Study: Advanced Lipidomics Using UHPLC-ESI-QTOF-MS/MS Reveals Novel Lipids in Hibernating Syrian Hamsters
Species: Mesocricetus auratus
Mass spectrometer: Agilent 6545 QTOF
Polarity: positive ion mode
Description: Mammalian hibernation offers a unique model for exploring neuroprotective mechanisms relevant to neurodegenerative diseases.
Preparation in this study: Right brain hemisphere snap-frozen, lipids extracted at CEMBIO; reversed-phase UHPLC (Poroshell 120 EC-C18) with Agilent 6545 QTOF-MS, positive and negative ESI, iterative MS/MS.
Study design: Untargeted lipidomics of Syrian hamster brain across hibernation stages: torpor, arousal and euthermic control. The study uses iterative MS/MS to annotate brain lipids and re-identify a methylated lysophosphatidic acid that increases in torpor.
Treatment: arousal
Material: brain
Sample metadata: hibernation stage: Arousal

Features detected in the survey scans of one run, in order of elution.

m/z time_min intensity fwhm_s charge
298.993 0.80 1.4e3 9 -
232.130 0.80 1.3e3 6 -
320.975 0.80 1.2e3 19 -
226.180 0.80 1.0e3 5 -
146.060 0.80 9.3e2 4 -
109.076 0.80 8.4e2 6 -
182.082 0.80 7.9e2 12 -
336.949 0.80 7.3e2 9 -
262.083 0.80 6.7e2 4 -
141.102 0.80 6.4e2 4 -
125.072 0.80 6.4e2 6 -
192.172 0.80 5.3e2 8 -
166.086 0.82 4.5e3 5 -
103.054 0.82 1.5e3 5 -
260.196 0.82 1.1e3 8 -
152.106 0.82 8.8e2 8 -
109.029 0.82 7.5e2 28 -
107.049 0.82 7.1e2 9 -
381.252 0.82 6.8e2 7 -
178.108 0.84 2.8e3 12 -
210.135 0.84 2.6e3 4 1
176.875 0.84 1.8e3 9 -
351.213 0.84 1.1e3 5 -
152.935 0.84 5.4e2 8 -
251.185 0.85 1.2e3 5 -
225.016 0.85 7.5e2 21 -
161.096 0.85 6.3e2 6 -
105.072 0.85 5.3e2 18 -
309.227 0.87 1.9e3 5 1
160.901 0.87 1.8e3 15 -
354.080 0.87 1.6e3 3 -
441.189 0.87 9.2e2 13 -
216.159 0.87 7.2e2 5 -
295.210 0.87 5.1e2 14 -
161.128 0.89 2.0e3 15 -
203.147 0.89 1.6e3 11 -
222.029 0.89 9.6e2 11 -
324.228 0.89 7.3e2 19 -
138.092 0.89 5.1e2 6 -
144.102 0.90 2.2e3 19 -
228.195 0.90 1.6e3 5 -
384.295 0.90 1.4e3 102 -
208.133 0.90 1.0e3 37 -
318.276 0.90 9.4e2 5 -
167.082 0.90 6.8e2 5 -
180.127 0.90 5.2e2 11 -
171.150 0.92 2.7e3 4 -
283.019 0.92 1.8e3 43 -
189.134 0.92 1.3e3 13 -
196.877 0.92 5.1e2 15 -
485.358 0.94 1.5e3 5 -
531.281 0.94 7.9e2 4 -
127.039 0.95 1.3e3 20 -
132.101 0.95 1.0e3 17 -
338.254 0.95 6.3e2 33 -
170.117 0.95 5.5e2 9 -
206.055 0.97 1.5e3 26 -
130.097 0.97 1.5e3 28 -
158.093 0.97 8.8e2 14 -
144.927 0.99 2.0e3 32 -
445.233 0.99 1.9e3 4 -
325.225 1.00 2.0e3 8 -
250.144 1.00 1.1e3 139 -
192.138 1.00 6.9e2 30 -
289.154 1.02 2.4e3 4 -
202.217 1.02 5.9e2 17 -
326.195 1.02 5.3e2 10 -
178.123 1.04 1.5e3 157 -
430.243 1.04 1.5e3 5 -
377.328 1.04 6.4e2 25 -
254.138 1.07 1.2e3 144 -
202.886 1.07 7.5e2 46 -
341.291 1.07 4.9e2 12 -
281.138 1.09 3.4e3 5 -
135.081 1.09 2.8e3 4 -
460.270 1.09 2.4e3 4 -
295.117 1.09 1.6e3 4 -
397.201 1.09 1.4e3 4 -
453.167 1.09 1.3e3 4 -
488.301 1.09 1.3e3 3 -
560.323 1.09 1.2e3 4 -
562.338 1.09 1.1e3 4 -
511.280 1.09 9.5e2 4 -
437.194 1.09 8.8e2 4 -
107.086 1.09 8.4e2 5 -
516.331 1.10 1.1e3 4 -
305.001 1.14 1.3e3 69 -
180.903 1.14 9.8e2 39 -
327.232 1.15 1.2e3 11 -
599.390 1.15 1.0e3 4 -
228.268 1.15 5.4e2 5 -
189.161 1.17 7.1e2 21 -
367.223 1.17 5.2e2 15 -
114.092 1.19 4.0e3 285 -
226.134 1.19 1.4e3 145 -
273.228 1.19 5.1e2 29 -
303.232 1.20 1.0e3 5 -
214.122 1.20 6.9e2 4 -
193.123 1.20 5.0e2 6 -
147.113 1.24 9.3e2 22 -
252.159 1.24 8.4e2 72 -
272.259 1.24 7.4e2 12 -
139.050 1.24 5.4e2 33 -
401.348 1.25 1.3e3 5 -
376.305 1.27 8.9e2 5 -
295.206 1.27 7.6e2 7 -
417.332 1.27 7.0e2 5 -
332.280 1.27 6.3e2 4 -
301.221 1.27 5.0e2 62 -
130.087 1.29 1.8e3 76 -
191.180 1.29 6.0e2 5 -
171.156 1.29 5.4e2 86 -
253.217 1.29 5.0e2 16 -
230.248 1.30 1.8e3 5 -
223.064 1.30 1.6e3 4 -
384.772 1.30 1.1e3 4 2
203.142 1.30 5.5e2 12 -
294.206 1.32 2.7e3 9 -
403.317 1.32 1.3e3 12 -
335.232 1.34 7.5e2 7 -
101.097 1.34 6.7e2 30 -
283.239 1.34 6.4e2 22 -
327.253 1.35 8.4e2 12 -
370.295 1.37 6.8e2 7 -
297.242 1.39 7.0e2 13 -
279.232 1.42 5.4e2 25 -
414.320 1.44 8.0e2 8 1
228.179 1.45 1.4e3 174 -
511.397 1.47 1.6e3 519 -
295.209 1.47 5.6e2 20 -
327.010 1.49 6.5e2 4 -
344.295 1.49 5.0e2 6 -
288.253 1.50 1.1e3 5 -
124.024 1.50 8.2e2 59 -
346.305 1.50 5.6e2 5 -
103.956 1.54 5.3e2 23 -
256.300 1.55 6.7e2 6 -
141.113 1.55 5.1e2 35 -
457.307 1.57 6.4e2 6 -
149.023 1.59 3.9e3 8 -
279.159 1.59 1.5e3 8 -
226.181 1.59 5.3e2 9 -
664.457 1.59 5.0e2 51 -
142.948 1.62 8.1e2 60 -
174.149 1.64 7.0e2 15 -
341.263 1.65 2.8e3 218 -
223.064 1.65 1.6e3 4 -
297.082 1.65 8.8e2 4 -
576.410 1.65 6.7e2 4 -
592.264 1.67 2.1e3 5 1
614.245 1.69 1.2e3 5 -
532.385 1.69 1.1e3 4 -
484.384 1.69 8.3e2 9 -
300.289 1.69 6.0e2 39 -
636.228 1.69 5.8e2 5 -
357.299 1.70 1.5e3 9 -
603.294 1.70 1.1e3 4 -
397.293 1.70 7.6e2 11 -
454.347 1.72 2.3e3 229 -
546.282 1.72 1.1e3 6 -
279.093 1.72 1.1e3 170 -
273.184 1.72 7.3e2 12 -
238.144 1.72 6.9e2 82 -
371.326 1.74 2.3e3 6 -
440.358 1.74 1.6e3 5 -
488.357 1.74 1.6e3 4 1
274.274 1.74 6.0e2 5 -
355.284 1.75 4.2e3 9 1
395.277 1.75 1.6e3 6 1
281.247 1.75 5.7e2 40 -
350.326 1.75 5.7e2 76 -
396.332 1.77 3.7e3 4 1
444.332 1.77 1.8e3 4 -
373.296 1.77 1.2e3 8 1
230.248 1.77 1.1e3 13 -
138.055 1.77 5.0e2 15 -
164.930 1.79 3.1e3 94 -
143.125 1.79 7.9e2 33 -
468.309 1.80 1.6e3 5 1
416.337 1.80 7.3e2 7 -
215.176 1.80 6.4e2 71 -
106.086 1.80 5.1e2 39 -
442.292 1.80 5.0e2 5 -
352.306 1.82 2.8e3 5 -
335.279 1.82 2.1e3 5 -
258.181 1.82 9.8e2 114 -
139.050 1.82 5.7e2 84 -
234.918 1.82 5.4e2 37 -
401.306 1.82 5.2e2 4 -
268.915 1.84 6.0e2 105 -
150.113 1.85 2.4e3 211 -
518.323 1.85 6.9e2 8 -
114.111 1.85 5.9e2 10 -
356.281 1.87 1.1e3 5 -
501.383 1.87 7.6e2 47 -
385.300 1.87 6.4e2 65 -
403.233 1.89 3.4e3 6 1
291.252 1.89 1.9e3 5 -
308.280 1.89 1.2e3 4 -
349.306 1.89 8.0e2 6 -
202.108 1.89 7.0e2 33 -
288.290 1.90 2.9e3 7 1
329.159 1.90 9.3e2 8 -
462.289 1.90 7.6e2 6 -
186.912 1.92 2.2e3 103 -
298.274 1.94 1.2e3 6 -
455.348 1.94 6.6e2 140 -
472.343 1.97 1.2e3 5 1
516.306 1.99 1.0e3 5 -
252.123 2.00 8.9e2 110 -
634.451 2.00 6.9e2 5 -
158.997 2.00 6.0e2 136 -
284.888 2.00 5.9e2 69 -
251.186 2.00 5.7e2 44 -
400.342 2.00 5.4e2 10 -
590.425 2.02 7.6e2 5 -
246.930 2.02 5.3e2 15 -
390.321 2.04 1.9e3 6 -
373.295 2.04 1.3e3 5 1
263.081 2.05 5.8e2 50 -
452.277 2.07 3.6e3 4 1
548.275 2.07 2.2e3 5 -
555.293 2.07 9.1e2 4 -
228.900 2.07 6.9e2 86 -
520.338 2.09 3.8e3 5 1
546.399 2.09 9.1e2 6 -
626.391 2.10 9.5e2 4 -
456.285 2.10 8.0e2 9 -
385.301 2.10 6.4e2 32 -
590.321 2.12 3.1e3 5 1
498.283 2.12 8.7e2 5 -
264.159 2.12 6.3e2 59 -
407.301 2.15 1.5e3 6 1
776.572 2.15 7.1e2 5 -
433.328 2.15 6.5e2 7 -
332.964 2.17 2.5e3 4 -
478.292 2.17 9.0e2 5 -
566.321 2.19 3.8e3 5 1
602.393 2.19 2.5e3 4 1
272.294 2.20 2.7e3 8 1
652.259 2.20 1.4e3 5 1
758.203 2.20 1.3e3 5 -
316.234 2.20 9.7e2 175 1
482.323 2.20 9.4e2 5 -
690.214 2.20 9.3e2 4 -
712.196 2.20 8.5e2 4 -
564.245 2.20 7.9e2 4 -
592.239 2.20 6.8e2 4 -
127.073 2.20 6.0e2 5 -
678.254 2.20 5.9e2 4 -
648.325 2.20 5.6e2 4 -
668.229 2.20 5.4e2 6 -
458.347 2.22 6.8e2 8 -
318.300 2.22 6.2e2 5 -
122.054 2.24 8.0e2 82 -
688.520 2.25 1.2e3 6 1
568.258 2.25 9.8e2 6 -
542.321 2.25 8.9e2 5 -
344.299 2.25 5.3e2 10 -
284.331 2.27 4.7e3 10 1
666.216 2.27 1.2e3 4 -
734.203 2.27 9.7e2 5 -
252.159 2.27 7.3e2 80 -
342.265 2.27 6.0e2 124 -
590.243 2.27 5.7e2 4 -
628.260 2.29 1.3e3 5 -
644.494 2.30 2.0e3 7 1
371.101 2.32 2.4e3 5 -
463.131 2.32 2.3e3 4 1
223.064 2.32 2.3e3 4 -
297.082 2.32 1.9e3 5 -
445.120 2.32 1.8e3 5 1
372.101 2.32 1.1e3 4 -
574.314 2.32 7.8e2 5 -
167.056 2.32 6.4e2 4 -
274.910 2.32 5.2e2 21 -
478.293 2.34 3.9e3 6 1
317.247 2.34 1.1e3 5 -
401.292 2.34 6.4e2 10 -
491.371 2.35 3.7e3 7 1
433.317 2.35 3.6e3 7 1
600.469 2.35 2.4e3 10 1
459.344 2.35 1.5e3 7 1
455.298 2.35 8.0e2 6 -
493.292 2.35 7.6e2 5 -
924.014 2.37 1.3e3 218 -
272.258 2.37 7.1e2 150 -
115.093 2.37 5.3e2 15 -
508.340 2.39 1.5e3 4 -
570.356 2.39 9.2e2 8 -
407.255 2.40 9.7e2 5 -
188.164 2.40 5.0e2 72 -
493.169 2.42 9.1e2 4 -
211.144 2.42 7.2e2 54 -
497.424 2.42 7.0e2 27 -
368.315 2.42 5.5e2 9 -
518.321 2.44 4.0e3 6 1
373.212 2.44 2.8e3 3 -
455.214 2.44 2.1e3 5 -
346.274 2.44 2.0e3 4 -
351.229 2.44 1.6e3 5 1
554.392 2.44 1.5e3 4 -
413.203 2.44 1.4e3 5 -
459.378 2.44 1.1e3 4 -
479.175 2.44 1.0e3 5 -
457.187 2.44 1.0e3 5 -
367.201 2.44 9.7e2 4 -
561.160 2.44 8.8e2 5 -
600.325 2.44 6.5e2 4 -
499.176 2.44 6.3e2 4 -
445.378 2.44 5.1e2 11 -
512.415 2.45 4.0e3 12 -
332.321 2.45 3.2e3 4 -
403.361 2.45 1.9e3 149 -
528.307 2.45 1.2e3 9 -
400.292 2.45 7.9e2 151 -
357.239 2.47 6.0e2 18 -
546.355 2.54 2.9e3 5 1
298.274 2.54 1.9e3 5 1
476.275 2.54 1.2e3 4 -
399.358 2.54 1.2e3 11 -
356.326 2.54 7.1e2 6 -
498.257 2.54 6.4e2 4 -
300.289 2.55 3.4e3 8 1
282.279 2.55 1.6e3 7 -
357.147 2.55 7.6e2 28 -
342.337 2.55 7.1e2 7 -
433.276 2.57 5.3e2 5 -
424.363 2.59 4.6e3 8 1
570.355 2.59 1.9e3 6 1
114.110 2.59 5.4e2 32 -
412.389 2.60 2.5e3 5 -
431.214 2.60 1.8e3 5 -
322.274 2.60 1.1e3 6 -
389.204 2.60 9.7e2 4 -
455.175 2.60 6.7e2 4 -
101.097 2.60 5.9e2 28 -
425.199 2.60 5.7e2 5 -
600.325 2.62 4.4e3 5 1
544.337 2.62 4.0e3 5 1
580.408 2.62 3.5e3 4 1
349.211 2.62 2.4e3 5 -
409.321 2.62 2.0e3 6 1
395.305 2.62 1.9e3 7 1
443.305 2.62 1.9e3 10 1
504.309 2.62 1.8e3 6 1
429.289 2.62 1.5e3 8 1
534.296 2.62 1.5e3 4 -
428.373 2.62 1.5e3 7 -
560.309 2.62 1.2e3 5 -
638.280 2.62 1.1e3 4 -
686.262 2.62 9.7e2 4 -
626.325 2.62 9.2e2 4 -
433.186 2.62 6.7e2 4 -
521.335 2.62 5.8e2 14 -
343.195 2.62 5.6e2 4 -
240.155 2.62 5.5e2 48 -
415.274 2.62 5.4e2 14 -
380.337 2.64 3.6e3 6 1
236.128 2.64 1.9e3 128 -
423.337 2.64 1.6e3 10 -
478.329 2.64 8.6e2 4 -
603.299 2.64 7.6e2 4 -
622.306 2.64 5.8e2 4 -
363.311 2.65 1.3e3 7 -
421.361 2.65 8.3e2 8 -
528.308 2.67 4.1e3 5 1
377.329 2.67 8.9e2 47 -
572.371 2.67 7.2e2 4 -
180.127 2.67 6.7e2 124 -
325.235 2.69 3.4e3 4 1
302.305 2.70 2.4e3 6 1
341.208 2.70 8.0e2 5 -
138.055 2.70 5.9e2 16 -
313.274 2.70 5.9e2 15 -
127.074 2.70 5.6e2 62 -
502.290 2.72 2.3e3 5 -
410.374 2.72 2.2e3 5 -
377.334 2.72 1.9e3 4 -
319.284 2.72 1.5e3 7 -
336.311 2.72 1.5e3 6 1
524.272 2.72 1.2e3 5 -
287.208 2.72 1.2e3 221 -
368.352 2.72 1.1e3 7 1
436.281 2.72 9.5e2 5 -
580.258 2.72 8.4e2 4 -
352.321 2.72 7.5e2 6 -
686.204 2.72 6.0e2 5 -
339.290 2.72 5.8e2 5 -
320.291 2.72 5.5e2 12 -
430.343 2.74 1.5e3 5 -
372.290 2.74 1.2e3 4 -
316.321 2.75 1.5e3 9 -
180.978 2.75 5.5e2 71 -
530.324 2.77 2.5e3 5 -
552.306 2.77 7.3e2 4 -
327.232 2.77 6.8e2 4 -
297.242 2.77 5.7e2 20 -
275.258 2.79 2.0e3 5 -
140.002 2.79 7.9e2 81 -
